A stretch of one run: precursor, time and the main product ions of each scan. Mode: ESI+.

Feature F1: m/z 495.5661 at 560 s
495.569|100
331.073|40
296.014|53
289.022|48
288.135|45
267.150|38
255.151|34
198.773|43
149.147|48
121.061|36

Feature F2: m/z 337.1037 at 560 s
337.104|100
335.196|15
321.232|14
319.173|9
295.185|11
281.136|12
151.108|13

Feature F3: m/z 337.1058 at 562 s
337.104|100
335.185|21
335.128|12
292.157|14
263.164|12
223.098|13
191.173|9
190.897|15
138.016|16
101.061|11

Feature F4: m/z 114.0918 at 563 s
114.119|21
114.091|100
113.053|21

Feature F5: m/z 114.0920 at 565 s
114.119|21
114.093|100

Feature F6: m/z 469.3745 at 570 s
469.375|100
466.312|25
450.937|22
421.367|23
305.136|20
289.235|23
287.171|26
279.164|21
155.073|18
101.060|19

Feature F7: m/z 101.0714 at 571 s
101.098|19
101.072|100

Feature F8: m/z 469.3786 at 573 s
469.381|100
467.544|22
452.446|24
452.327|26
438.383|18
432.785|19
287.178|36
278.842|17
241.044|23
234.083|20

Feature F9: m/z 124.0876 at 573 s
124.088|100
115.021|5

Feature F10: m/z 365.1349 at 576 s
365.139|100
347.299|27
320.168|19
303.160|17
284.299|28
243.092|19
219.031|24
99.082|21
82.947|24
80.942|24

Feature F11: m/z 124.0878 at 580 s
124.088|100
124.037|2
123.960|3
123.094|13

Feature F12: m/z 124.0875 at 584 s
124.166|5
124.087|100
124.036|7
123.093|12

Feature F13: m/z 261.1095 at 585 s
259.117|75
240.892|50
202.967|58
186.078|56
179.178|42
175.126|72
160.121|100

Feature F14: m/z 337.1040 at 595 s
337.107|100
335.177|16
320.199|11
319.284|9
315.092|12
210.957|10
208.900|15
190.904|17
131.106|8
101.069|12

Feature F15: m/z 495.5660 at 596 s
495.564|100
378.823|21
367.002|19
328.881|20
225.108|19
214.982|26
190.895|18
185.082|20
161.021|20
115.067|23

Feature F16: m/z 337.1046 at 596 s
337.107|100
335.188|9
273.223|13
268.937|12
223.128|9
221.110|13
211.151|15
209.110|10
203.060|14
184.893|10

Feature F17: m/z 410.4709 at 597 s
410.473|100
344.782|12
334.936|13
258.992|12
244.855|18
243.943|7
208.882|12
90.976|14

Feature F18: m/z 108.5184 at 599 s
101.950|64
100.011|85
98.966|100
98.012|88
97.013|97
91.060|48
91.025|82
89.951|67
89.008|85
88.005|85

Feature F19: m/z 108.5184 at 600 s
99.953|19
98.960|38
98.015|100
90.949|55
87.001|55

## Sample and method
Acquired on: maXis
Run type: blank
Method: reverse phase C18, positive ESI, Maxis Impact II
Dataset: Lululemon clothes study
